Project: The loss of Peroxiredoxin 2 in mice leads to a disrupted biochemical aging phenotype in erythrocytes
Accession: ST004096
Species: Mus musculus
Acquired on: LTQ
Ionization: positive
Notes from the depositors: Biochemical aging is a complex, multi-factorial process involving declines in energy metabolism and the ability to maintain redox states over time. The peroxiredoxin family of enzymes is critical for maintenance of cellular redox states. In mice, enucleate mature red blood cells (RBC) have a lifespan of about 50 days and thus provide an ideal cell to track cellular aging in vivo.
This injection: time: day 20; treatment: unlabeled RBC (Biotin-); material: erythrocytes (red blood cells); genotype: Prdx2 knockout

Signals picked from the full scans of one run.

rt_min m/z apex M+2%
4.18 811.4 1.1e4 -
4.19 345.2 8.8e3 -
4.20 315.1 3.0e4 -
4.20 388.1 9.0e3 -
4.20 389.9 3.6e4 -
4.20 392.1 1.9e4 -
4.20 298.1 1.7e4 -
4.20 375.1 1.3e4 -
4.20 475.7 8.5e3 -
4.21 670.5 4.5e4 -
4.21 665.4 2.0e4 -
4.21 667.5 1.9e4 -
4.21 449.4 9.9e3 -
4.21 357.2 9.5e3 -
4.21 812.1 9.1e3 -
4.21 362.1 9.0e3 -
4.21 592.9 5.1e4 -
4.21 672.8 2.6e4 -
4.21 670.0 1.8e4 -
4.21 669.2 1.4e4 -
4.21 376.2 1.3e4 -
4.21 156.2 1.1e4 -
4.21 946.2 8.7e3 -
4.21 321.0 8.3e3 -
4.22 373.2 1.1e4 -
4.22 463.6 9.6e3 -
4.22 590.0 8.3e3 -
4.23 406.2 1.6e4 -
4.23 432.3 9.4e3 -
4.23 411.4 4.6e4 -
4.23 464.4 8.5e3 -
4.24 123.1 3.1e4 -
4.24 947.0 1.2e4 -
4.24 317.2 1.0e4 -
4.25 811.0 1.0e4 -
4.25 484.1 9.5e3 -
4.26 479.1 1.2e4 -
4.26 309.1 9.9e3 -
4.26 688.4 9.9e3 -
4.27 264.1 1.8e4 -
4.27 277.1 1.1e4 -
4.28 174.1 5.9e4 -
4.28 157.1 4.1e4 -
4.28 521.1 9.3e3 -
4.28 355.2 2.1e4 -
4.28 372.1 2.0e4 -
4.28 493.8 1.9e4 -
4.28 373.2 1.2e4 -
4.28 441.4 1.1e4 -
4.28 321.2 1.1e4 -
4.28 374.2 1.0e4 -
4.28 333.1 1.0e4 -
4.29 294.1 2.3e4 -
4.29 408.5 1.5e4 -
4.30 302.2 6.1e4 -
4.30 187.0 5.0e4 -
4.30 315.1 2.7e4 -
4.30 416.2 1.1e4 -
4.30 400.3 8.9e3 -
4.30 540.2 8.7e3 -
4.32 251.1 2.4e4 -
4.32 508.4 1.3e4 -
4.32 311.1 1.2e4 -
4.32 345.2 9.1e3 -
4.33 523.0 1.8e4 -
4.33 517.4 1.0e4 -
4.33 427.0 9.3e3 -
4.33 118.2 2.0e4 -
4.33 393.1 9.9e3 -
4.33 422.0 8.9e3 -
4.34 314.2 5.1e4 -
4.34 312.3 1.4e4 -
4.34 398.2 1.0e4 -
4.35 537.8 2.0e4 -
4.35 117.2 1.6e4 -
4.35 361.9 1.4e4 -
4.35 361.3 1.0e4 -
4.36 411.1 4.6e4 -
4.37 448.1 2.3e4 -
4.37 250.1 1.5e4 -
4.37 553.0 1.0e4 -
4.37 371.1 1.0e4 -
4.37 524.2 8.4e3 -
4.37 805.3 8.3e3 -
4.37 552.4 1.3e4 -
4.38 248.1 1.7e4 -
4.39 411.9 4.7e4 -
4.39 273.0 3.1e4 -
4.39 274.1 1.4e4 -
4.39 290.1 1.3e4 -
4.39 275.1 1.1e4 -
4.39 562.4 9.9e3 -
4.40 567.2 2.4e4 -
4.40 476.4 1.1e4 -
4.40 571.9 1.0e4 -
4.40 604.2 9.5e3 -
4.40 105.1 1.5e4 -
4.40 581.7 1.3e4 -
4.40 340.2 9.8e3 -
4.41 175.0 5.2e4 -
4.42 382.1 4.6e4 -
4.42 281.1 3.0e4 -
4.42 387.3 2.7e4 -
4.42 343.2 1.4e4 -
4.42 349.1 8.5e3 -
4.43 338.1 3.4e4 -
4.43 222.1 2.1e4 -
4.43 348.1 1.0e4 -
4.43 381.3 8.5e3 -
4.43 411.5 5.4e4 -
4.43 596.4 1.5e4 -
4.44 231.0 6.1e4 -
4.45 133.1 2.6e4 -
4.45 611.2 2.0e4 -
4.45 408.8 1.5e4 -
4.45 465.1 8.3e3 -
4.45 129.1 4.6e4 -
4.45 486.3 1.1e4 -
4.45 611.6 9.0e3 -
4.46 431.3 3.1e4 -
4.46 410.1 2.3e4 -
4.46 315.1 2.3e4 -
4.46 456.2 1.7e4 -
4.46 296.1 1.2e4 -
4.46 334.1 9.4e3 -
4.47 810.3 1.1e4 -
4.48 811.0 2.3e4 -
4.48 412.7 1.4e4 -
4.48 332.1 1.2e4 -
4.48 360.2 1.0e4 -
4.48 522.2 1.0e4 -
4.48 640.6 9.8e3 -
4.48 220.0 4.8e4 -
4.48 192.1 3.2e4 -
4.48 225.1 2.7e4 -
4.48 193.1 2.6e4 -
4.48 287.1 1.8e4 -
4.48 265.2 1.7e4 -
4.48 249.1 1.4e4 -
4.48 319.2 1.1e4 -
4.49 496.0 1.0e4 -
4.49 445.9 9.0e3 -
4.49 497.2 8.4e3 -
4.50 655.2 1.6e4 -
4.50 337.1 1.1e4 -
4.50 538.4 9.1e3 -
4.50 534.2 8.8e3 -
4.50 230.1 2.8e4 -
4.50 405.1 1.6e4 -
4.50 252.1 1.4e4 -
4.50 376.2 1.3e4 -
4.50 292.1 1.2e4 -
4.50 403.3 1.1e4 -
4.50 578.1 1.0e4 -
4.50 122.3 9.4e3 -
4.51 420.2 4.7e4 -
4.51 507.0 1.0e4 -
4.51 424.6 9.3e3 -
4.51 357.2 8.8e3 -
4.52 419.2 2.4e4 -
4.52 504.0 1.9e4 -
4.52 383.2 1.9e4 -
4.52 512.1 1.8e4 -
4.52 473.1 1.8e4 -
4.52 537.2 1.3e4 -
4.52 867.4 1.1e4 -
4.52 491.1 9.8e3 -
4.52 537.9 8.3e3 -
4.52 412.1 2.6e4 -
4.52 927.5 2.4e4 -
4.52 484.2 2.3e4 -
4.52 305.2 1.5e4 -
4.52 504.9 1.4e4 -
4.52 519.1 1.4e4 -
4.52 498.1 1.3e4 -
4.52 565.2 1.2e4 -
4.52 868.4 1.1e4 -
4.52 526.0 9.2e3 -
4.53 399.3 5.0e4 -
4.53 270.1 3.6e4 -
4.53 329.2 2.3e4 -
4.53 377.1 1.4e4 -
4.53 461.1 1.2e4 -
4.54 214.2 3.7e4 -
4.54 505.1 1.0e4 -
4.54 236.0 4.4e4 -
4.54 235.1 2.6e4 -
4.54 410.6 2.4e4 -
4.54 237.1 1.8e4 -
4.54 406.4 9.6e3 -
4.54 120.2 8.3e3 -
4.55 540.2 2.5e4 -
4.55 384.2 1.5e4 -
4.56 320.1 1.2e4 -
4.56 363.2 8.9e3 -
4.57 247.1 1.7e4 -
4.57 552.1 1.5e4 -
4.57 285.2 1.5e4 -
4.57 812.1 1.4e4 -
4.57 435.6 1.0e4 -
4.57 381.4 8.5e3 -
4.57 210.1 6.7e4 -
4.57 208.1 4.4e4 -
4.57 232.1 4.4e4 -
4.57 269.1 4.3e4 -
4.57 267.2 3.9e4 -
4.57 433.5 2.2e4 -
4.57 253.2 1.5e4 -
4.57 554.2 1.0e4 -
4.57 558.1 9.7e3 -
4.57 425.2 8.6e3 -
4.58 386.1 3.5e4 -
4.58 562.0 3.4e4 -
4.58 558.4 1.1e4 -
4.58 439.2 9.4e3 -
4.58 551.5 8.3e3 -
4.59 411.7 4.3e4 -
4.59 233.1 3.7e4 -
4.59 155.1 3.0e4 -
4.59 216.1 2.7e4 -
4.59 574.2 2.1e4 -
4.59 385.3 1.6e4 -
4.59 340.4 1.3e4 -
4.59 293.2 1.3e4 -
4.59 504.1 1.2e4 -
4.59 390.1 6.7e4 -
4.59 389.1 6.4e4 -
4.59 391.1 5.8e4 -
4.59 388.1 4.6e4 -
4.59 473.2 4.3e4 -
4.59 573.0 3.1e4 -
4.59 532.0 1.7e4 -
4.59 374.2 1.4e4 -
4.59 576.5 1.4e4 -
4.59 570.1 9.8e3 -
4.59 342.1 9.1e3 -
4.59 556.1 9.0e3 -
4.59 510.9 9.0e3 -
4.60 536.3 5.0e4 -
4.60 583.9 2.4e4 -
4.60 284.2 1.6e4 -
4.60 373.2 1.5e4 -
4.60 259.1 1.5e4 -
4.60 372.2 1.4e4 -
4.60 327.2 1.3e4 -
4.60 393.2 1.2e4 -
4.60 357.1 9.0e3 -
4.60 371.1 8.7e3 -
4.61 177.0 4.5e4 -
4.61 148.3 3.0e4 -
4.61 413.3 1.9e4 -
4.61 312.2 1.9e4 -
4.61 585.1 1.6e4 -
4.61 407.3 1.6e4 -
4.61 578.1 1.6e4 -
4.61 306.2 1.5e4 -
4.61 575.8 1.4e4 -
4.61 276.1 1.4e4 -
4.61 566.9 1.0e4 -
4.61 580.3 1.0e4 -
4.61 305.2 9.8e3 -
4.61 380.2 9.5e3 -
4.61 591.2 9.2e3 -
4.61 288.1 1.7e4 -
4.61 408.4 1.6e4 -
4.61 328.2 1.5e4 -
4.61 308.1 1.5e4 -
4.61 423.2 1.3e4 -
4.61 309.1 1.2e4 -
4.61 581.8 1.2e4 -
4.62 333.0 4.7e4 -
4.62 314.1 4.2e4 -
4.62 336.2 3.2e4 -
4.62 431.2 3.0e4 -
4.62 595.1 2.4e4 -
4.62 262.1 1.7e4 -
4.62 337.3 1.7e4 -
4.62 335.2 1.7e4 -
4.62 402.4 1.4e4 -
4.62 339.3 1.1e4 -
4.62 291.2 1.1e4 -
4.63 330.0 4.1e4 -
4.63 605.8 2.9e4 -
4.63 301.1 1.8e4 -
4.63 607.3 1.4e4 -
4.63 368.2 9.1e3 -
4.63 538.2 8.9e3 -
4.63 416.2 8.9e3 -
4.63 767.2 8.5e3 -
4.63 207.0 4.4e4 -
4.63 617.0 3.8e4 -
4.63 418.3 3.5e4 -
4.63 440.2 3.2e4 -
4.63 261.1 2.6e4 -
4.63 618.3 2.3e4 -
4.63 409.2 2.1e4 -
4.63 504.5 1.9e4 -
4.63 296.3 1.2e4 -
4.63 154.3 1.0e4 -
4.63 310.2 1.0e4 -
4.63 353.4 9.5e3 -
4.64 246.1 2.8e4 -
4.64 628.1 2.5e4 -
4.64 617.4 1.7e4 -
4.64 619.8 1.4e4 -
4.64 266.1 1.1e4 -
4.64 630.0 1.1e4 -
4.64 456.2 1.0e4 -
4.65 634.9 1.9e4 -
4.65 352.1 1.9e4 -
4.65 459.0 1.2e4 -
4.65 977.4 8.8e3 -
4.65 631.5 8.6e3 -
4.66 411.4 5.3e4 -
4.66 639.1 3.6e4 -
4.66 346.2 1.7e4 -
4.66 523.3 1.1e4 -
4.66 263.2 1.1e4 -
4.66 370.2 1.3e4 -
4.67 952.5 5.0e4 -
4.67 188.1 4.1e4 -
4.67 239.2 3.8e4 -
4.67 532.4 3.7e4 -
4.67 661.0 3.6e4 -
4.67 286.1 1.8e4 -
4.67 420.1 1.3e4 -
4.67 341.2 1.1e4 -
4.67 381.3 9.8e3 -
4.67 525.4 8.8e3 -
4.68 239.9 6.5e4 -
4.68 241.1 5.1e4 -
4.68 242.2 4.0e4 -
4.68 533.4 2.5e4 -
4.68 359.2 1.8e4 -
4.68 292.0 1.6e4 -
4.68 238.2 1.5e4 -
4.68 367.4 1.3e4 -
4.68 539.4 1.2e4 -
4.68 345.4 1.2e4 -
4.68 668.1 1.1e4 -
4.69 849.9 5.7e4 -
4.69 550.2 3.2e4 -
4.69 541.3 3.1e4 -
4.69 300.1 1.7e4 -
4.69 646.4 1.2e4 -
4.69 462.6 1.1e4 -
4.69 474.1 1.0e4 -
4.69 536.0 9.6e3 -
4.69 378.3 8.4e3 -
4.69 683.1 4.5e4 -
4.69 551.1 2.2e4 -
4.69 928.2 2.1e4 -
4.69 673.2 1.3e4 -
4.69 517.5 1.1e4 -
4.69 360.2 1.1e4 -
4.69 379.2 9.2e3 -
4.69 309.3 8.8e3 -
4.69 436.0 8.7e3 -
4.70 694.2 5.7e4 -
4.70 696.4 4.9e4 -
4.70 879.1 2.8e4 -
4.70 560.4 2.4e4 -
4.70 921.0 2.3e4 -
4.70 980.7 2.0e4 -
4.70 412.4 1.9e4 -
4.70 540.3 1.2e4 -
4.71 568.7 5.2e4 -
4.71 315.2 4.8e4 -
4.71 944.4 4.6e4 -
4.71 797.7 3.1e4 -
4.71 950.3 2.4e4 -
4.71 706.1 2.4e4 -
4.71 787.1 1.9e4 -
4.71 931.4 1.8e4 -
4.71 665.9 1.5e4 -
4.71 761.6 1.4e4 -
4.71 688.6 1.0e4 -
4.71 804.0 9.7e3 -
4.71 554.1 9.1e3 -
4.71 715.8 6.3e4 -
4.71 900.3 6.0e4 -
4.71 948.6 5.9e4 -
4.71 852.9 5.6e4 -
4.71 884.1 5.6e4 -
4.71 809.0 4.6e4 -
4.71 913.6 4.4e4 -
4.71 846.1 4.1e4 -
4.71 906.3 3.4e4 -
4.71 815.7 2.7e4 -
4.71 892.1 2.6e4 -
4.71 699.2 2.5e4 -
4.71 895.1 2.2e4 -
4.71 838.0 2.0e4 -
4.71 860.7 2.0e4 -
4.71 686.8 1.8e4 -
4.71 582.1 1.7e4 -
4.71 265.1 1.5e4 -
4.71 869.6 1.3e4 -
4.71 342.1 8.5e3 -
4.72 960.9 6.1e4 -
